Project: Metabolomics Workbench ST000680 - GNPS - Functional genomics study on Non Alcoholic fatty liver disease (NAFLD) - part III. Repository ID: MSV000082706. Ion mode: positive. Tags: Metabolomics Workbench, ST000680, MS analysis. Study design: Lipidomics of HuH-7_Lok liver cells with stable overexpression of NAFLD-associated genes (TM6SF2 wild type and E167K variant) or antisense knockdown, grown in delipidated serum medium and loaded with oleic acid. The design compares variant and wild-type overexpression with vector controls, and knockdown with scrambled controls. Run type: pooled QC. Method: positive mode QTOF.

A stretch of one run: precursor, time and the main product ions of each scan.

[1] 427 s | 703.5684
184.074 16
266.288 4
279.264 4
308.294 4
311.254 8
312.262 7
313.274 22
314.277 15
339.290 91
340.294 100
364.261 54
365.267 42
390.278 14
391.278 12
392.297 13
393.294 5
436.286 5
438.289 5
463.303 10
544.523 4
562.530 68
685.540 16

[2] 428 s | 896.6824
184.072 8
813.620 15
838.631 100
896.686 22

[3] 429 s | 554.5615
253.271 3
264.269 18
265.272 35
266.276 18
283.282 5
518.522 9
534.528 3
536.533 100

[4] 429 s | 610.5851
59.064 4
310.249 4
311.258 21
312.266 24
313.265 18
337.274 14
338.276 23
339.283 18
340.291 7
341.297 8
365.296 3
573.512 3
574.497 5
575.498 100
593.499 18
593.533 4

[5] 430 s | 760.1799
184.073 100
618.558 29
619.559 17
758.161 3

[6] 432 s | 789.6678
86.097 4
125.000 10
184.072 100
184.856 4
184.961 6
185.075 39
524.373 4
525.376 6
606.554 4
787.102 24

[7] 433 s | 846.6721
184.073 10
788.619 100
846.669 25

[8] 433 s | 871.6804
184.072 9
788.616 100
812.615 5
813.624 42
871.686 12

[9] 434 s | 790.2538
125.000 5
184.073 100
185.076 31
186.078 8
788.096 4

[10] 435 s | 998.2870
207.033 1
221.085 1
223.062 1
266.999 2
281.050 5
297.084 1
341.020 5
355.071 16
371.101 16
415.036 1
429.090 14
445.121 11
503.110 7
519.142 2
720.557 1
725.168 1
838.657 1
947.232 1
963.252 10
995.089 1
998.293 100

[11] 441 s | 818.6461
184.074 7
185.075 3
186.079 3
187.079 1
633.580 2
677.532 1
677.555 2
760.590 13
775.539 1
818.646 100

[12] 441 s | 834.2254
184.074 4
223.064 4
266.998 5
281.050 5
297.083 2
341.024 5
355.070 22
371.101 25
407.352 1
429.091 9
445.116 13
503.100 1
605.542 3
651.537 6
693.573 6
693.610 2
747.584 2
775.503 1
775.526 2
776.613 10
776.653 1
834.216 100

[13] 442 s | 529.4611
71.089 1
161.095 1
219.174 8
233.191 4
235.171 15
259.169 1
417.335 3
487.459 14
512.487 11
529.466 100

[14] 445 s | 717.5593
184.074 4
280.292 1
311.268 3
312.259 1
325.275 7
326.275 6
339.285 10
339.308 1
340.295 13
378.252 3
378.276 2
379.272 3
379.290 4
393.293 3
406.319 3
463.304 2
575.550 2
576.496 9
576.529 14
576.571 3
602.539 9
717.563 100

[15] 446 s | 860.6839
184.073 10
632.564 3
677.551 5
801.553 5
802.633 100
860.682 24

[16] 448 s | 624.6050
59.062 10
298.250 5
300.260 4
312.259 6
313.258 6
324.257 4
325.273 5
326.276 17
327.288 8
328.302 4
338.279 7
339.284 14
340.292 10
341.295 14
352.299 7
353.266 17
381.297 4
547.476 6
589.516 77
607.504 10
607.524 17
624.605 100

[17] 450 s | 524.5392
167.107 1
223.176 2
240.264 1
256.264 9
268.300 32
286.312 5
451.353 1
506.535 23
522.884 1
524.542 100

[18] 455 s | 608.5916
309.244 17
311.258 9
313.275 9
327.082 6
328.080 3
337.277 6
339.287 100
341.305 10
383.142 8
384.149 6
439.208 15
440.207 33
495.266 25
496.270 89
551.333 7
552.334 87
573.484 71
575.491 3
575.509 3
591.500 10

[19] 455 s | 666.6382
311.293 17
384.143 6
385.149 7
440.211 6
441.210 12
442.213 12
496.270 14
497.273 45
498.276 47
552.339 7
553.337 34
554.338 58
608.395 4
609.397 27
610.401 100
648.629 3
666.641 65

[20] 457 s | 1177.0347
311.258 15
313.269 14
339.290 33
512.503 3
513.501 5
514.520 7
549.472 8
549.499 21
567.500 7
575.504 45
584.528 47
593.495 4
593.517 6
610.541 100

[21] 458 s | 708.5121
439.204 4
495.268 14
551.333 16
567.570 3
607.393 25
663.455 57
708.510 100

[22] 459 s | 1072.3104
221.084 1
223.063 1
266.997 2
281.049 6
295.105 1
297.083 1
341.017 6
355.069 20
371.100 18
415.036 1
429.087 14
445.120 14
503.106 6
519.136 3
577.129 2
799.182 1
815.214 1
1021.239 1
1037.272 13
1072.310 100

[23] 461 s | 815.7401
184.073 100
185.076 37
186.078 13
797.678 10
813.092 4

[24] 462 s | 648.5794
191.179 3
257.227 7
275.238 12
289.254 3
325.274 25
327.289 8
339.290 100
349.274 18
363.292 6
613.520 38
631.530 35

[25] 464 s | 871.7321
184.073 12
813.682 100
871.733 20

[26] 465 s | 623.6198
59.062 6
88.112 8
132.091 6
179.175 4
276.236 19
299.257 19
300.255 5
313.268 97
325.271 23
327.286 10
337.263 10
339.283 39
565.562 27
588.482 87
588.525 54
589.507 41
589.535 10
605.542 7
605.584 38
606.505 48
623.613 100

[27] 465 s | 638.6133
337.273 7
338.277 13
339.287 25
340.293 33
341.296 22
366.308 3
602.523 4
603.526 100
621.536 18

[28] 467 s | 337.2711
57.034 1
59.063 38
67.057 3
69.070 1
79.054 1
81.072 1
91.052 2
93.071 1
95.082 2
95.089 2
121.104 1
142.086 1
161.134 1
175.151 2
245.223 3
245.237 2
279.097 3
337.276 100

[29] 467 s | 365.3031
81.072 19
149.024 15
320.298 100
347.291 15

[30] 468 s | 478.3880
88.112 100
478.394 98

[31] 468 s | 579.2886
301.141 100

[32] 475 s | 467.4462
67.056 4
81.071 4
95.088 3
135.117 6
149.135 7
247.239 5
265.253 33
309.278 100
327.286 37
467.443 44

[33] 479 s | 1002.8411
149.021 18
167.030 6
261.150 5
279.157 8
282.279 5
311.246 3
313.275 20
339.289 16
339.318 3
391.285 100
408.304 10
549.500 4
576.538 4
577.519 45
595.551 3
612.553 73
942.659 3
967.749 3
984.731 8
1002.839 24

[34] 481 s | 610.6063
311.257 42
313.276 18
337.278 14
339.290 57
341.305 22
575.503 100
577.515 10
592.584 5
593.505 7
593.525 5
593.552 4
610.599 8

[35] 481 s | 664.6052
271.240 5
272.246 6
287.236 4
288.239 7
289.251 10
290.256 9
291.262 4
339.290 33
340.294 61
341.300 59
342.309 40
343.312 25
362.278 9
363.286 11
364.294 9
365.297 7
495.265 6
496.270 17
552.334 19
608.398 30
629.545 100
647.555 64

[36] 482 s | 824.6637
397.369 10
644.635 7
683.599 100
806.692 13

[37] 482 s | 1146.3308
221.086 1
223.063 1
267.000 2
281.051 6
295.102 1
297.084 1
341.018 6
355.071 20
371.102 18
415.037 1
429.090 18
445.122 14
503.111 6
519.139 3
577.127 2
651.153 1
741.194 1
873.208 1
889.237 1
1095.262 2
1111.295 18
1146.331 100

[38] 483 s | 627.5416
327.289 9
328.292 12
339.289 13
340.293 11
341.304 1
591.524 1
592.536 31
610.553 3
627.544 100

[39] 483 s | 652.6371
289.251 6
314.278 7
327.289 14
328.292 31
329.299 11
339.280 6
340.295 6
353.270 33
364.290 8
365.292 7
378.300 8
379.305 8
381.300 100
409.336 20
547.476 33
575.511 18
616.626 7
617.543 76
634.624 24
634.651 11
635.545 18
635.569 11

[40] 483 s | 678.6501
59.063 11
197.085 6
285.254 4
286.257 4
304.277 5
339.287 8
340.295 16
341.306 8
377.312 7
378.301 15
379.311 13
381.301 5
601.513 7
602.580 5
643.533 8
643.563 29
660.626 4
660.669 4
661.446 7
661.566 42
667.516 5
678.650 100

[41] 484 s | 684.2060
147.065 2
207.031 3
221.084 6
266.999 3
281.052 3
295.104 1
341.019 20
355.069 14
400.989 2
429.089 31
475.007 1
489.054 1
684.204 100

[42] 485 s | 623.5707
339.291 10
340.294 19
341.297 15
605.543 100

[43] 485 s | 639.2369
265.253 3
313.274 4
339.290 53
340.294 37
603.535 37
604.538 100
622.551 8

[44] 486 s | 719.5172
321.210 28
347.228 2
377.235 3
578.519 2
628.609 2
659.494 36
719.522 100

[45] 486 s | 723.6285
495.266 12
551.331 19
604.546 4
607.390 28
663.451 100
723.630 15

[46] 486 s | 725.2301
643.528 100
665.461 19
665.500 5
725.235 15

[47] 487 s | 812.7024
184.072 43
284.294 4
627.535 11
632.634 51
650.643 100
671.595 26
753.543 3
794.685 4

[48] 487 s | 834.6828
184.073 3
389.304 1
603.537 2
632.647 1
651.516 2
651.541 4
775.503 1
775.531 4
775.614 1
776.622 1
776.661 4
776.695 1
799.640 1
831.996 1
834.676 100

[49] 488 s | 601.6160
299.258 4
313.275 20
314.277 22
327.290 17
328.293 20
341.306 4
342.309 5
566.523 100

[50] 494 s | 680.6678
439.202 5
495.266 18
551.329 23
607.391 33
663.455 100

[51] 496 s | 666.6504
314.277 4
339.288 4
340.293 8
341.300 10
342.308 9
343.312 5
363.289 3
364.292 7
365.299 8
366.309 4
367.315 4
630.550 4
631.556 100
649.567 25

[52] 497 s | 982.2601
223.063 1
266.994 2
281.050 4
297.083 1
341.017 4
355.069 13
371.100 14
415.033 1
429.089 8
445.118 10
503.108 2
519.136 2
595.138 1
982.257 100

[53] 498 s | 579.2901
301.141 100
579.297 18

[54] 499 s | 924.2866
281.060 4
341.031 8
355.064 18
371.092 11
373.096 3
429.080 4
445.124 8
447.118 5
577.518 3
645.531 4
645.557 6
646.542 3
646.583 4
780.600 3
780.632 6
839.674 3
839.709 10
864.525 3
864.567 3
865.694 7
866.695 9
924.284 100

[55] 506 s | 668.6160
339.290 16
340.295 26
341.296 16
367.321 13
368.323 27
369.328 18
632.567 4
633.574 100
651.582 12
668.612 98

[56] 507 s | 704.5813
184.069 3
265.252 2
271.246 2
331.298 2
339.292 10
379.301 2
381.297 6
381.316 6
383.308 5
405.338 7
419.360 3
433.332 4
435.352 6
599.508 8
601.528 3
644.592 2
645.552 3
669.573 16
669.616 2
687.586 17
687.622 5
704.591 100

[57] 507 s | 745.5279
97.082 4
345.212 51
401.235 33
603.538 3
604.545 100
630.545 7
644.580 11
685.487 16
685.514 34
686.609 5
728.595 28

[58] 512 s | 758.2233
147.065 2
207.033 2
221.084 4
266.999 1
281.052 20
295.104 1
326.965 2
341.018 9
355.070 6
415.035 6
429.090 11
475.003 1
503.109 16
741.200 1
758.223 100

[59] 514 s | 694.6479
339.290 15
340.295 25
341.290 6
341.305 6
393.335 11
394.344 21
395.347 16
407.361 3
422.365 4
423.364 14
425.378 3
579.533 77
631.628 7
649.627 5
658.592 4
659.589 100
677.601 24

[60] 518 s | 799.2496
59.062 7
149.032 3
184.082 4
391.286 23
392.296 8
408.310 1
509.456 3
549.480 7
571.487 2
799.255 100

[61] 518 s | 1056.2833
223.063 1
267.002 2
281.050 3
297.083 1
341.017 4
355.068 14
371.099 14
415.034 1
429.086 6
445.119 11
503.100 2
519.134 3
603.535 3
1056.277 100

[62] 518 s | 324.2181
135.082 5
142.128 5
149.024 88
205.083 53
222.974 7
223.112 9
279.160 76
324.221 100

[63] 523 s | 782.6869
184.073 23
495.437 8
495.456 12
509.425 16
521.465 16
523.472 28
537.447 15
549.497 12
565.494 10
577.513 20
577.538 12
599.507 32
641.619 26
697.575 70
700.654 8
720.560 13
722.580 8
723.489 28
724.601 15
747.624 10
747.679 8
782.689 100
